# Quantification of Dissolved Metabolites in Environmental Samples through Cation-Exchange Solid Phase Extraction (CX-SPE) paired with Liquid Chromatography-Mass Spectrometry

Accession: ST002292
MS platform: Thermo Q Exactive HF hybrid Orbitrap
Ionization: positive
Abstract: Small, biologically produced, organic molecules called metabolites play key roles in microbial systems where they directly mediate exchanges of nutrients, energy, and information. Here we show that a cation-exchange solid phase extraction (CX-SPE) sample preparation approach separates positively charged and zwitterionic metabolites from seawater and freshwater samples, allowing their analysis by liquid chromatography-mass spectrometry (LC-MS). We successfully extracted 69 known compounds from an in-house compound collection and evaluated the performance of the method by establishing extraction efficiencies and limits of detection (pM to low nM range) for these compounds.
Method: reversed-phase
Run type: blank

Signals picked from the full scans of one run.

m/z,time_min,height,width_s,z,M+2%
90.526,3.77,1.5e6,93,-,-
149.022,3.92,1.1e6,124,-,-
158.027,3.92,2.2e6,38,-,-
90.526,3.99,1.3e6,188,-,-
116.977,4.05,8.7e5,3,-,-
123.041,4.10,8.3e5,70,-,-
116.977,4.10,8.8e5,4,-,-
116.977,4.17,9.0e5,3,-,-
116.977,4.21,8.5e5,6,-,-
383.154,4.24,2.9e6,2,1,4
144.037,4.26,1.0e6,63,-,-
121.966,4.31,2.0e6,3,-,-
103.956,4.31,9.2e5,3,-,-
123.965,4.31,8.3e5,4,-,-
144.982,4.32,3.1e7,4,1,47
150.521,4.33,9.8e5,38,-,-
116.977,4.42,1.0e6,28,-,-
158.027,4.54,1.8e6,15,-,-
272.024,4.64,7.7e5,3,-,-
151.035,4.68,6.8e5,304,-,-
231.980,4.74,7.5e5,61,-,-
231.971,4.75,1.1e6,648,-,-
91.055,4.79,1.7e6,3,1,-
198.128,4.80,2.4e7,3,1,1
144.037,4.81,1.0e6,38,-,-
158.027,4.82,1.7e6,6,-,-
134.090,4.87,1.2e6,1,-,-
293.099,4.89,7.6e5,4,1,-
182.108,4.89,2.0e6,3,1,-
133.084,4.90,1.5e6,3,-,-
181.102,4.90,1.2e7,3,1,-
292.092,4.90,7.4e6,4,1,2
134.090,4.90,3.1e6,3,1,7
135.097,4.90,2.3e6,3,1,-
151.055,4.90,1.6e6,3,2,-
180.096,4.90,1.5e6,3,-,-
171.568,4.90,1.0e6,3,2,-
333.119,4.91,4.2e6,4,1,2
310.103,4.91,2.5e6,4,1,-
291.086,4.91,1.2e6,4,-,-
282.108,4.91,7.3e5,4,-,-
309.228,5.04,6.4e5,7,-,-
331.210,5.07,8.2e5,4,-,-
116.977,5.09,8.7e5,16,-,-
209.202,5.19,1.4e6,20,-,-
116.977,5.19,8.5e5,7,-,-
150.085,5.31,2.7e6,3,1,-
149.060,5.32,9.0e5,3,1,-
116.977,5.33,9.3e5,8,-,-
151.092,5.38,1.4e6,3,1,6
116.977,5.43,8.3e5,6,-,-
118.087,5.45,7.3e5,967,-,-
158.027,5.52,1.6e6,5,-,-
158.027,5.54,1.6e6,6,-,-
208.506,5.64,2.0e6,214,-,-
123.041,5.64,1.1e6,103,-,-
158.027,5.67,1.6e6,3,-,-
116.977,5.78,8.7e5,21,-,-
158.027,5.87,1.6e6,10,-,-
116.977,5.88,9.0e5,5,-,-
263.988,5.94,4.0e6,386,-,-
116.977,5.96,8.9e5,2,-,-
158.027,5.97,1.5e6,11,-,-
113.964,5.98,8.2e5,110,-,-
116.977,6.01,8.7e5,14,-,-
180.003,6.01,7.2e5,311,-,-
104.031,6.01,6.5e5,5,-,-
144.037,6.06,1.1e6,152,-,-
144.043,6.09,6.8e6,484,-,-
158.027,6.11,1.4e6,2,-,-
268.170,6.17,1.2e6,3,1,-
158.027,6.20,1.5e6,11,-,-
158.027,6.31,1.4e6,4,-,-
145.044,6.35,6.4e5,403,-,-
116.977,6.35,7.9e5,2,-,-
116.977,6.37,7.9e5,2,-,-
158.027,6.38,1.3e6,4,-,-
150.014,6.42,1.3e6,19,1,-
123.041,6.45,1.1e6,154,-,-
116.977,6.48,8.2e5,5,-,-
116.977,6.55,7.7e5,5,-,-
150.521,6.63,1.7e6,311,-,-
209.201,6.64,7.7e5,47,1,-
116.977,6.65,7.3e5,2,-,-
116.977,6.68,8.6e5,2,-,-
116.977,6.73,8.1e5,11,-,-
291.983,6.74,1.3e6,435,-,-
158.027,6.79,1.4e6,10,-,-
298.157,6.90,8.2e5,3,1,-
158.027,6.95,1.4e6,5,-,-
116.977,6.97,8.2e5,5,-,-
150.014,7.01,1.3e6,123,-,-
158.027,7.01,1.4e6,7,-,-
116.977,7.03,8.0e5,6,-,-
185.154,7.07,8.0e5,3,1,-
298.157,7.07,6.8e5,3,1,-
158.027,7.10,1.3e6,2,-,-
158.027,7.13,1.2e6,2,-,-
302.116,7.14,9.2e5,3,1,-
257.058,7.14,6.5e5,3,1,-
154.990,7.16,3.0e6,608,-,-
116.977,7.16,8.1e5,5,-,-
97.992,7.17,6.0e6,613,-,-
158.154,7.21,5.2e6,3,1,-
116.977,7.24,7.7e5,2,-,-
116.977,7.26,8.2e5,12,-,-
102.014,7.30,8.9e6,151,-,-
168.016,7.33,7.4e5,577,-,-
158.027,7.34,1.4e6,19,-,-
235.993,7.35,5.9e6,336,-,-
116.977,7.46,7.1e5,1,-,-
158.027,7.49,1.3e6,7,-,-
104.031,7.52,8.3e5,151,-,-
172.170,7.59,7.1e5,3,1,-
116.977,7.60,7.6e5,9,-,-
158.027,7.60,1.2e6,1,-,-
144.037,7.61,9.7e5,75,-,-
116.977,7.63,7.7e5,11,-,-
90.526,7.68,8.4e5,176,-,-
201.034,7.69,6.4e5,19,-,-
180.073,7.71,7.8e5,3,-,-
188.062,7.72,1.1e7,4,2,-
118.065,7.72,1.1e7,10,1,-
315.096,7.72,6.7e6,3,1,15
371.086,7.72,3.5e6,3,1,4
330.059,7.72,3.2e6,4,1,4
343.091,7.72,2.8e6,3,1,22
158.027,7.72,2.7e6,6,1,6
208.575,7.72,2.1e6,4,2,-
274.090,7.72,1.6e6,2,2,-
278.027,7.72,1.4e6,4,1,5
325.080,7.72,1.2e6,3,1,-
320.075,7.72,1.0e6,3,1,-
319.054,7.72,9.4e5,4,1,-
348.070,7.72,9.1e5,3,1,-
339.069,7.72,7.5e5,4,1,-
167.549,7.72,6.4e5,4,2,-
141.001,7.72,1.6e6,6,1,5
196.048,7.72,7.1e5,4,-,-
158.027,7.77,1.5e6,6,-,-
276.015,7.82,8.2e5,12,-,-
116.977,7.82,7.3e5,7,-,-
244.191,7.94,7.1e5,6,1,-
226.180,7.95,7.8e5,6,1,-
116.977,7.95,7.6e5,6,-,-
158.027,7.98,1.4e6,15,-,-
149.023,8.00,1.6e6,5,1,-
177.055,8.01,7.9e5,6,1,-
116.977,8.04,7.4e5,6,-,-
182.136,8.09,6.7e5,73,-,-
147.031,8.10,2.3e6,423,-,-
201.034,8.12,6.4e5,10,-,-
283.142,8.14,1.9e6,64,-,-
311.137,8.14,1.2e6,39,-,-
158.027,8.15,1.2e6,2,-,-
158.027,8.24,1.4e6,12,-,-
116.977,8.24,7.1e5,11,-,-
225.196,8.24,6.3e6,22,1,1
201.034,8.27,6.5e5,7,-,-
116.976,8.32,6.9e5,3,-,-
118.065,8.34,5.8e6,29,-,-
158.027,8.37,1.2e6,3,-,-
116.977,8.37,7.2e5,4,-,-
158.027,8.42,1.3e6,5,-,-
94.046,8.43,9.1e5,162,-,-
228.196,8.45,2.2e6,9,1,-
123.041,8.45,1.1e6,288,1,-
201.034,8.47,6.3e5,10,-,-
167.013,8.47,1.2e7,661,-,-
116.977,8.50,7.2e5,7,-,-
116.977,8.54,7.2e5,2,-,-
132.004,8.54,9.6e5,168,-,-
158.027,8.55,1.3e6,5,-,-
276.015,8.55,1.0e6,7,-,-
116.977,8.59,7.0e5,3,-,-
158.027,8.66,1.4e6,7,-,-
116.977,8.66,7.5e5,12,-,-
158.027,8.73,1.3e6,2,-,-
201.034,8.74,6.6e5,9,-,-
94.046,8.75,8.5e5,13,-,-
195.102,8.76,1.4e6,3,1,-
158.027,8.76,1.2e6,1,-,-
274.274,8.81,7.5e5,7,-,-
104.031,8.95,7.6e5,28,-,-
465.201,8.98,8.6e5,9,-,-
144.037,9.00,9.3e5,138,-,-
201.034,9.01,6.5e5,3,1,-
274.274,9.04,1.0e7,4,1,1
230.248,9.05,7.7e5,4,1,-
158.027,9.06,1.4e6,27,-,-
382.057,9.11,7.6e5,4,1,11
116.977,9.12,6.8e5,6,-,-
393.286,9.12,8.1e5,3,1,-
116.976,9.15,7.1e5,4,-,-
171.035,9.18,5.2e7,560,-,-
290.269,9.23,1.0e6,4,1,-
158.027,9.25,1.3e6,5,-,-
116.976,9.25,6.9e5,5,-,-
201.034,9.28,6.8e5,11,-,-
104.031,9.32,8.2e5,21,-,-
